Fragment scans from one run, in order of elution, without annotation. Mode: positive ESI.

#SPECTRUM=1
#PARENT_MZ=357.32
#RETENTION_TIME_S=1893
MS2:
283.31 / 4
282.95 / 45
281.20 / 28
271.60 / 7
271.19 / 67
209.07 / 24
197.35 / 10
196.95 / 100
END

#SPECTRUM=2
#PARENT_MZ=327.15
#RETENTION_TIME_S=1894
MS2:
269.47 / 7
269.07 / 65
255.52 / 10
255.11 / 100
237.47 / 7
237.07 / 61
222.94 / 18
192.31 / 4
191.95 / 51
159.07 / 26
END

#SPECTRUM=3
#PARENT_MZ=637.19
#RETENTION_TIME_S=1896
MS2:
620.44 / 29
619.35 / 91
618.41 / 34
605.40 / 32
591.18 / 66
563.59 / 21
563.27 / 100
561.20 / 22
519.24 / 33
514.33 / 34
489.16 / 42
429.20 / 58
411.07 / 27
403.10 / 33
371.05 / 48
369.07 / 24
361.19 / 34
359.00 / 28
357.12 / 29
355.10 / 33
345.19 / 29
343.14 / 26
341.18 / 48
331.20 / 23
329.08 / 23
309.19 / 33
285.07 / 35
283.08 / 29
279.20 / 26
270.99 / 29
269.05 / 64
255.06 / 44
249.07 / 29
231.07 / 22
223.08 / 34
181.05 / 24
END

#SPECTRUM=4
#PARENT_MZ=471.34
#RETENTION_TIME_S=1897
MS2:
465.32 / 22
453.21 / 47
452.20 / 72
439.20 / 17
397.12 / 27
383.10 / 22
379.23 / 17
357.20 / 19
355.08 / 18
341.09 / 20
339.16 / 18
323.13 / 34
312.07 / 26
311.15 / 33
297.12 / 16
283.12 / 56
282.14 / 18
281.01 / 16
267.04 / 35
265.04 / 31
263.05 / 23
255.05 / 28
253.14 / 18
251.06 / 31
237.07 / 23
223.03 / 52
221.01 / 20
209.34 / 22
209.02 / 100
193.10 / 20
181.11 / 15
180.07 / 16
179.06 / 31
163.19 / 15
153.18 / 17
137.15 / 30
END

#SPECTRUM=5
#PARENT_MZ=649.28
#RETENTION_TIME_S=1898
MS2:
595.32 / 60
561.20 / 90
545.12 / 76
541.32 / 49
517.21 / 48
485.42 / 68
443.25 / 45
411.20 / 50
395.20 / 50
387.18 / 73
385.20 / 68
367.16 / 61
365.21 / 53
361.07 / 42
355.20 / 53
353.20 / 65
343.24 / 62
342.20 / 100
341.13 / 44
329.01 / 46
320.95 / 54
313.20 / 49
309.12 / 43
304.96 / 53
295.07 / 59
290.83 / 80
285.07 / 50
279.32 / 46
273.17 / 48
262.82 / 80
255.07 / 88
253.05 / 50
237.31 / 57
219.07 / 51
211.14 / 47
197.02 / 80
END

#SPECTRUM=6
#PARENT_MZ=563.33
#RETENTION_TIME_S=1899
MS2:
545.19 / 7
530.60 / 12
530.20 / 100
329.20 / 23
270.82 / 14
225.46 / 5
225.07 / 46
213.07 / 22
END

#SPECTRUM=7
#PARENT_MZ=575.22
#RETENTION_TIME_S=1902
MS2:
557.43 / 41
556.34 / 66
541.36 / 95
539.28 / 48
501.20 / 97
489.20 / 39
473.16 / 43
469.16 / 63
444.55 / 38
443.21 / 100
415.18 / 58
401.18 / 46
396.95 / 36
387.07 / 45
357.20 / 57
355.20 / 57
344.32 / 35
341.08 / 43
330.32 / 42
311.11 / 58
309.10 / 71
295.07 / 62
282.97 / 53
280.08 / 36
277.11 / 58
271.13 / 94
267.10 / 31
264.90 / 70
252.93 / 32
251.07 / 41
235.15 / 64
216.95 / 41
210.95 / 32
208.98 / 79
202.98 / 43
176.99 / 45
END

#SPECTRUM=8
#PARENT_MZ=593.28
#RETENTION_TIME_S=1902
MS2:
576.38 / 66
575.33 / 100
574.28 / 30
557.13 / 52
547.32 / 24
519.09 / 30
518.18 / 74
487.13 / 35
460.12 / 37
431.24 / 25
387.13 / 38
385.18 / 27
373.20 / 27
370.18 / 31
357.24 / 35
345.11 / 48
343.09 / 38
329.16 / 30
325.15 / 24
323.28 / 33
311.07 / 35
297.15 / 36
295.20 / 22
293.00 / 31
279.14 / 35
271.06 / 51
259.20 / 26
253.44 / 44
239.02 / 27
237.16 / 28
223.05 / 50
219.26 / 22
214.95 / 23
209.04 / 32
197.07 / 56
165.95 / 24
END

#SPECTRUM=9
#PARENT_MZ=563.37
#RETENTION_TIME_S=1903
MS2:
545.24 / 60
531.10 / 46
527.24 / 70
495.04 / 24
489.13 / 36
488.35 / 46
485.07 / 31
475.24 / 37
471.20 / 31
432.13 / 34
431.23 / 41
415.20 / 25
403.21 / 88
387.32 / 33
377.20 / 21
358.05 / 42
343.17 / 39
342.03 / 27
340.99 / 31
338.07 / 48
333.29 / 27
329.11 / 60
325.11 / 43
297.07 / 31
288.95 / 24
286.07 / 24
283.10 / 56
280.84 / 31
269.54 / 43
267.00 / 25
255.07 / 61
253.15 / 29
223.04 / 35
210.96 / 37
204.20 / 22
197.04 / 100
END

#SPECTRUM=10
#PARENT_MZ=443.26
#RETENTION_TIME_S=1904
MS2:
369.20 / 17
351.58 / 6
351.20 / 48
340.07 / 7
327.07 / 21
325.47 / 6
325.07 / 47
312.23 / 10
311.84 / 73
271.60 / 12
271.20 / 100
END

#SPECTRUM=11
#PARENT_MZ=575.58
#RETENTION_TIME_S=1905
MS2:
557.70 / 21
541.32 / 17
531.33 / 30
530.32 / 11
525.59 / 13
525.21 / 100
487.70 / 11
487.32 / 88
443.44 / 30
301.19 / 22
285.43 / 6
285.07 / 59
283.71 / 10
283.32 / 91
247.45 / 9
247.07 / 75
231.47 / 11
231.07 / 88
205.07 / 35
190.95 / 17
END

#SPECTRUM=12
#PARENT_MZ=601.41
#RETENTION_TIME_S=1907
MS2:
570.20 / 43
557.20 / 36
549.95 / 47
527.21 / 57
513.13 / 81
490.20 / 50
453.28 / 93
451.07 / 36
438.82 / 37
424.07 / 37
409.07 / 59
399.24 / 39
393.05 / 42
383.08 / 67
369.18 / 35
362.95 / 40
340.98 / 61
339.18 / 78
329.22 / 76
323.12 / 53
312.27 / 37
311.16 / 70
307.18 / 59
301.20 / 38
295.16 / 86
284.07 / 41
283.24 / 95
281.19 / 38
266.97 / 77
263.15 / 43
250.99 / 73
226.95 / 48
217.07 / 42
214.13 / 48
208.97 / 100
179.19 / 36
END

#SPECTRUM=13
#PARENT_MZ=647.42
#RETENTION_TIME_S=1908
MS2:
588.32 / 47
573.41 / 57
517.22 / 62
515.18 / 65
468.20 / 50
443.20 / 70
421.32 / 49
399.70 / 75
391.17 / 45
387.30 / 98
385.21 / 79
383.22 / 45
369.12 / 100
367.25 / 63
359.19 / 47
357.21 / 64
353.08 / 45
345.05 / 91
343.22 / 46
339.02 / 47
330.10 / 57
329.07 / 87
327.16 / 77
310.84 / 68
296.12 / 66
295.22 / 47
294.07 / 56
293.20 / 45
272.07 / 45
265.05 / 47
254.97 / 64
253.08 / 74
251.08 / 53
239.08 / 62
224.87 / 48
223.07 / 48
END

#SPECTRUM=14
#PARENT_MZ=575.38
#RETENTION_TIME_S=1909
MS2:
556.48 / 30
555.98 / 31
521.20 / 39
517.20 / 34
501.14 / 35
500.05 / 35
496.32 / 34
489.10 / 77
442.26 / 39
427.05 / 33
385.17 / 39
371.16 / 37
369.11 / 41
353.10 / 33
329.14 / 100
327.12 / 85
315.07 / 40
313.00 / 61
309.18 / 32
299.10 / 52
295.11 / 59
283.13 / 52
275.19 / 32
271.10 / 36
269.21 / 29
267.12 / 55
256.03 / 46
255.07 / 48
251.19 / 44
213.02 / 62
211.06 / 70
206.95 / 44
197.00 / 67
194.99 / 52
180.95 / 73
168.95 / 36
END

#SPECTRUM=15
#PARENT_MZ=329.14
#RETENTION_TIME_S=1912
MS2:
295.19 / 29
197.20 / 36
196.32 / 43
181.07 / 46
179.94 / 16
139.59 / 12
139.20 / 100
END

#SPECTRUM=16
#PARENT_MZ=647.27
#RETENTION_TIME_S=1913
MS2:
629.30 / 28
614.29 / 39
611.41 / 31
561.57 / 31
533.20 / 37
531.20 / 46
528.20 / 67
517.20 / 58
514.32 / 31
499.07 / 55
489.19 / 35
487.26 / 65
469.20 / 44
443.19 / 40
442.21 / 44
432.07 / 28
403.29 / 31
399.25 / 81
357.10 / 93
352.95 / 30
351.16 / 32
341.17 / 51
327.13 / 52
325.08 / 100
323.05 / 31
321.20 / 45
311.08 / 56
309.23 / 42
278.95 / 42
277.12 / 30
270.99 / 77
256.95 / 33
255.07 / 51
237.11 / 73
209.02 / 43
197.03 / 43
END

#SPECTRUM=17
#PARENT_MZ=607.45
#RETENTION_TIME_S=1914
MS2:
589.55 / 28
588.33 / 33
575.40 / 26
553.19 / 51
551.32 / 31
533.20 / 100
518.26 / 45
501.35 / 29
494.95 / 35
487.09 / 34
477.37 / 35
441.15 / 37
419.07 / 31
417.18 / 44
415.11 / 36
403.19 / 54
387.20 / 35
359.23 / 51
351.32 / 29
345.16 / 35
329.03 / 57
325.15 / 44
313.10 / 27
311.07 / 34
305.20 / 26
296.97 / 51
282.97 / 48
281.14 / 30
279.20 / 49
269.29 / 50
265.15 / 61
255.14 / 36
237.07 / 37
225.19 / 49
224.07 / 41
210.90 / 51
END

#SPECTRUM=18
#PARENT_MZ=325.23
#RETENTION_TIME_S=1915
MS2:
267.07 / 19
237.49 / 12
237.07 / 100
197.07 / 42
END

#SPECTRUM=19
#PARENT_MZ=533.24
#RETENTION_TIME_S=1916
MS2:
500.58 / 10
500.20 / 91
459.56 / 5
459.20 / 49
368.56 / 5
368.20 / 54
339.32 / 42
308.07 / 35
266.95 / 21
259.07 / 21
197.04 / 6
182.34 / 12
181.95 / 100
END

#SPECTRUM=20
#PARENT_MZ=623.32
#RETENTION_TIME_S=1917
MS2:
606.20 / 27
605.28 / 38
591.25 / 29
569.32 / 24
549.20 / 98
547.14 / 36
493.27 / 36
488.07 / 28
475.22 / 40
463.32 / 29
460.43 / 29
459.23 / 24
458.20 / 26
433.18 / 55
423.12 / 39
420.17 / 26
418.20 / 32
401.07 / 25
357.99 / 26
349.19 / 24
345.06 / 25
335.14 / 30
325.18 / 48
309.15 / 38
303.30 / 36
271.04 / 100
270.43 / 29
261.20 / 24
255.20 / 34
253.13 / 37
251.01 / 48
244.07 / 27
227.00 / 31
210.99 / 81
197.11 / 35
181.07 / 26
END

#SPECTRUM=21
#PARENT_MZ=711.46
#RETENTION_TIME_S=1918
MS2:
692.41 / 27
593.38 / 26
587.28 / 37
550.20 / 33
505.22 / 47
482.32 / 29
477.07 / 29
467.30 / 36
465.07 / 39
457.12 / 27
446.32 / 39
439.20 / 24
417.17 / 30
409.15 / 100
404.07 / 37
403.24 / 29
393.99 / 42
381.18 / 34
374.09 / 29
358.81 / 36
358.27 / 25
329.94 / 28
328.32 / 37
319.06 / 27
311.24 / 29
309.11 / 27
307.25 / 37
287.07 / 45
281.00 / 26
271.01 / 78
267.07 / 33
260.95 / 31
255.01 / 45
253.00 / 36
210.95 / 27
209.07 / 43
END

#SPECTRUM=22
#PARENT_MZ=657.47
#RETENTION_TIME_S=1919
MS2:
639.49 / 38
623.43 / 32
583.32 / 99
543.22 / 46
526.11 / 34
515.32 / 32
513.20 / 45
487.20 / 37
469.30 / 50
455.10 / 60
443.20 / 33
434.07 / 45
410.32 / 53
385.07 / 36
382.95 / 36
368.89 / 35
367.17 / 50
366.21 / 32
364.34 / 30
353.20 / 63
351.20 / 32
341.20 / 35
337.21 / 100
331.07 / 32
329.20 / 45
320.11 / 41
308.96 / 42
305.20 / 42
282.99 / 66
277.03 / 40
268.95 / 35
264.96 / 45
251.95 / 42
250.99 / 39
249.07 / 38
209.07 / 35
END

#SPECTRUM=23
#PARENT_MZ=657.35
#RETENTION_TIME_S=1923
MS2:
603.08 / 41
583.20 / 51
569.16 / 47
489.72 / 35
477.18 / 37
453.24 / 62
431.28 / 38
425.17 / 37
421.07 / 63
413.01 / 57
410.08 / 61
409.44 / 34
408.07 / 45
403.04 / 46
397.16 / 42
378.20 / 37
370.00 / 54
352.98 / 35
352.08 / 48
351.16 / 68
345.19 / 38
341.16 / 66
339.17 / 68
335.25 / 37
333.16 / 67
327.20 / 42
314.95 / 47
312.11 / 46
281.16 / 39
269.14 / 55
267.15 / 56
265.06 / 58
235.11 / 34
232.91 / 34
223.07 / 49
208.99 / 100
END

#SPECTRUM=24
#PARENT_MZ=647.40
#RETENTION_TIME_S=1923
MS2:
629.24 / 41
620.36 / 28
575.20 / 27
547.32 / 38
542.47 / 31
529.09 / 87
500.20 / 28
499.22 / 37
489.21 / 25
457.13 / 39
445.18 / 25
439.20 / 30
425.12 / 39
415.09 / 38
387.05 / 28
385.17 / 30
384.28 / 34
381.32 / 33
379.13 / 39
367.21 / 54
361.07 / 26
349.21 / 32
345.07 / 56
341.14 / 100
329.17 / 37
327.10 / 25
323.01 / 61
311.10 / 47
309.13 / 49
269.08 / 95
265.07 / 31
251.11 / 40
241.18 / 42
239.16 / 50
227.07 / 30
197.10 / 25
END

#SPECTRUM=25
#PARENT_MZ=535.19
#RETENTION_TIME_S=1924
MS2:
517.29 / 37
483.32 / 25
477.23 / 39
475.09 / 35
461.12 / 83
460.30 / 30
427.26 / 60
415.07 / 35
404.08 / 39
403.14 / 100
389.09 / 24
387.27 / 60
385.24 / 30
373.15 / 32
357.08 / 24
345.00 / 47
343.11 / 34
342.07 / 28
329.14 / 86
327.20 / 52
319.16 / 33
313.15 / 52
312.07 / 44
311.08 / 45
295.13 / 36
281.20 / 27
272.06 / 27
271.06 / 31
269.16 / 71
255.09 / 74
253.13 / 44
236.99 / 30
211.03 / 58
196.97 / 25
195.15 / 30
181.05 / 84
END

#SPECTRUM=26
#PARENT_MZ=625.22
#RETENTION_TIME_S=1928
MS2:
607.28 / 24
591.21 / 43
551.23 / 57
549.08 / 46
547.32 / 24
477.07 / 31
453.20 / 33
437.12 / 65
409.10 / 24
402.99 / 39
379.07 / 45
377.16 / 43
367.28 / 55
364.95 / 25
363.12 / 38
361.07 / 33
359.17 / 37
348.08 / 23
345.09 / 24
337.20 / 30
335.11 / 30
329.29 / 29
307.17 / 46
286.95 / 35
270.98 / 100
269.17 / 25
267.14 / 32
265.07 / 31
255.07 / 37
253.10 / 27
245.17 / 25
237.07 / 59
232.97 / 23
211.08 / 61
196.94 / 63
195.19 / 29
END

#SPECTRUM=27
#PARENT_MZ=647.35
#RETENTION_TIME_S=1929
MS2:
629.33 / 51
613.41 / 42
575.38 / 36
573.27 / 53
572.26 / 38
559.32 / 69
517.33 / 70
515.67 / 38
509.30 / 36
507.95 / 62
507.20 / 53
424.20 / 32
399.22 / 100
385.10 / 91
383.02 / 40
381.18 / 38
371.17 / 65
369.10 / 52
362.95 / 38
359.07 / 46
357.16 / 32
353.23 / 34
343.18 / 36
341.07 / 37
329.08 / 77
327.11 / 50
311.14 / 35
297.18 / 32
293.14 / 59
287.32 / 34
268.97 / 43
267.03 / 42
265.01 / 37
253.01 / 35
237.13 / 71
209.08 / 74
END

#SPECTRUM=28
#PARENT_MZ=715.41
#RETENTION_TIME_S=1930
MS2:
697.24 / 50
646.33 / 38
641.29 / 54
599.20 / 25
582.33 / 34
567.30 / 34
555.16 / 34
528.32 / 25
499.23 / 25
497.07 / 33
493.20 / 28
470.08 / 29
457.15 / 44
453.07 / 28
433.12 / 47
419.19 / 46
409.22 / 33
408.32 / 30
401.18 / 46
351.01 / 51
345.07 / 31
335.15 / 28
330.32 / 59
309.40 / 31
307.13 / 29
297.06 / 35
295.15 / 52
285.07 / 29
271.06 / 100
269.08 / 30
267.25 / 28
254.07 / 30
253.04 / 38
250.89 / 66
249.07 / 24
239.07 / 31
END

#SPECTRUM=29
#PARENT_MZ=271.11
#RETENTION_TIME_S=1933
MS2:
253.45 / 7
253.07 / 54
197.42 / 4
197.07 / 41
123.56 / 12
123.15 / 100
END

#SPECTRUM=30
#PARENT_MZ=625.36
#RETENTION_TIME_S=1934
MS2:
551.56 / 23
551.20 / 71
549.23 / 16
529.32 / 18
493.17 / 73
477.23 / 100
463.95 / 22
453.28 / 16
452.18 / 40
419.17 / 23
418.42 / 17
417.16 / 40
403.12 / 37
369.12 / 27
365.27 / 17
361.26 / 22
359.08 / 18
345.13 / 15
329.13 / 55
327.09 / 16
325.13 / 21
319.12 / 18
311.07 / 19
309.06 / 38
296.07 / 17
293.10 / 28
271.01 / 70
269.11 / 19
267.01 / 21
255.08 / 32
251.13 / 26
236.96 / 28
197.34 / 17
186.82 / 21
181.08 / 24
179.15 / 18
END

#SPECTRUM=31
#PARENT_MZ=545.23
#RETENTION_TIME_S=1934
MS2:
527.20 / 57
526.22 / 29
511.25 / 30
501.10 / 34
495.45 / 36
488.20 / 26
485.25 / 42
472.16 / 39
471.17 / 46
438.07 / 28
425.17 / 37
397.18 / 26
384.93 / 28
381.07 / 49
367.09 / 30
357.13 / 70
355.17 / 37
339.28 / 85
327.13 / 31
325.07 / 28
323.06 / 39
312.95 / 35
311.08 / 33
309.20 / 35
283.11 / 90
281.09 / 88
271.06 / 28
267.11 / 100
263.10 / 26
254.96 / 32
252.90 / 31
239.94 / 31
239.09 / 47
209.06 / 77
193.02 / 50
181.13 / 57
END

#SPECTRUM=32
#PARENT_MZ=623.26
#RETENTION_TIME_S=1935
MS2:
564.30 / 30
549.23 / 100
535.40 / 72
530.20 / 35
514.20 / 38
493.16 / 74
491.27 / 37
475.15 / 45
461.10 / 33
407.10 / 29
403.15 / 56
401.14 / 36
379.18 / 27
371.20 / 29
361.17 / 41
344.25 / 37
343.13 / 56
333.16 / 75
327.18 / 38
325.11 / 34
323.24 / 29
311.16 / 34
293.11 / 28
284.97 / 71
283.16 / 41
280.96 / 50
277.05 / 68
267.15 / 34
265.32 / 26
253.09 / 31
252.07 / 28
239.07 / 47
237.06 / 58
224.07 / 27
212.92 / 33
211.03 / 39
END

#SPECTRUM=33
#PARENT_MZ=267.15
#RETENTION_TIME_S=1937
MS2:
235.07 / 23
209.33 / 10
208.95 / 100
193.35 / 4
192.95 / 35
123.59 / 7
123.20 / 62
END

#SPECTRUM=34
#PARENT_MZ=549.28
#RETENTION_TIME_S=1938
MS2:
517.19 / 8
475.07 / 22
460.58 / 6
460.20 / 54
441.07 / 33
403.47 / 12
403.07 / 100
345.71 / 8
345.32 / 66
278.43 / 4
278.07 / 39
236.92 / 3
END

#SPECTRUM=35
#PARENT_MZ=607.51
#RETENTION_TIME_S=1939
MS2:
573.20 / 62
572.21 / 49
571.38 / 42
545.82 / 41
534.13 / 47
533.20 / 66
477.12 / 71
475.22 / 56
461.19 / 53
459.01 / 42
447.20 / 43
445.30 / 100
417.28 / 74
371.12 / 58
359.29 / 61
357.29 / 40
355.07 / 62
341.19 / 71
329.25 / 70
327.09 / 45
313.14 / 65
311.10 / 66
297.07 / 62
283.26 / 48
271.03 / 96
259.07 / 63
255.09 / 56
253.97 / 41
253.06 / 65
251.17 / 50
240.98 / 51
224.08 / 46
211.04 / 65
197.13 / 48
176.87 / 51
168.32 / 43
END

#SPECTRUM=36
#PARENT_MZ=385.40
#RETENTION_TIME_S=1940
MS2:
385.22 / 20
367.27 / 31
353.19 / 18
341.19 / 29
338.30 / 26
331.26 / 19
326.07 / 21
325.16 / 33
324.39 / 64
320.32 / 21
314.14 / 17
311.07 / 100
310.20 / 26
307.24 / 29
297.10 / 37
283.07 / 22
267.04 / 21
255.40 / 21
255.07 / 95
253.01 / 42
251.03 / 48
247.99 / 21
239.05 / 26
237.07 / 54
225.95 / 16
224.91 / 26
211.11 / 19
209.01 / 17
196.99 / 40
195.10 / 23
194.15 / 28
183.83 / 16
178.97 / 17
177.19 / 31
137.09 / 54
123.17 / 26
END

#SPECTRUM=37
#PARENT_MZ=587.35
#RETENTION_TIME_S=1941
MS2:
513.20 / 38
499.24 / 44
495.24 / 41
493.12 / 32
456.20 / 37
439.20 / 36
423.23 / 73
399.18 / 33
385.22 / 46
379.18 / 33
367.20 / 35
365.14 / 35
343.19 / 35
341.13 / 53
339.13 / 68
331.19 / 36
329.12 / 33
325.14 / 81
311.26 / 40
297.10 / 36
283.05 / 36
281.05 / 42
279.07 / 38
269.03 / 34
268.07 / 38
267.12 / 76
254.97 / 39
251.94 / 41
222.94 / 42
211.06 / 37
209.06 / 100
206.82 / 35
197.10 / 45
195.01 / 57
181.08 / 71
179.19 / 42
END

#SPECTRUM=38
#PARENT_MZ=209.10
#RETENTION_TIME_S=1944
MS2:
190.91 / 3
162.94 / 15
136.19 / 15
111.71 / 12
111.32 / 100
END

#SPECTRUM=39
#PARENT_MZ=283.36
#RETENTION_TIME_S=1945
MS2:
283.44 / 16
283.08 / 100
267.07 / 11
266.10 / 9
265.49 / 6
265.10 / 44
264.03 / 9
251.02 / 3
247.49 / 4
247.18 / 20
237.19 / 4
236.58 / 3
236.21 / 12
225.10 / 13
210.07 / 7
209.40 / 5
209.03 / 35
208.06 / 4
206.07 / 4
194.95 / 5
194.07 / 5
186.07 / 4
185.07 / 4
183.19 / 3
179.07 / 6
177.07 / 5
169.06 / 9
167.82 / 4
166.09 / 5
139.07 / 5
135.07 / 7
133.19 / 4
125.19 / 4
123.53 / 5
123.20 / 16
115.32 / 5
END

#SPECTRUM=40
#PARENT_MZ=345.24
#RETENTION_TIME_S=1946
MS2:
345.45 / 17
345.11 / 100
331.20 / 11
328.26 / 14
327.50 / 18
327.18 / 87
326.20 / 24
312.82 / 9
308.57 / 24
302.91 / 7
298.97 / 21
296.07 / 8
283.07 / 12
281.20 / 11
271.47 / 12
271.15 / 62
256.00 / 25
255.08 / 26
252.95 / 8
249.07 / 6
226.07 / 7
212.97 / 25
209.05 / 12
208.07 / 9
199.59 / 7
197.93 / 12
197.28 / 11
196.98 / 29
194.95 / 9
181.99 / 6
179.16 / 9
163.22 / 13
155.20 / 8
137.17 / 27
123.30 / 10
113.32 / 8
END

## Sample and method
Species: Heteropterys umbellata
Mass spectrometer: Amazon SL (Bruker Daltonics amaZon series)
Material: leaves
Extract: ethanol-water (4:1)
Method: LC-MS/MS positive ESI, C18, ion trap
Setting: Sao , Brazil
Dataset: Heteropterys umbellata (Malpighiaceae) plant extracts
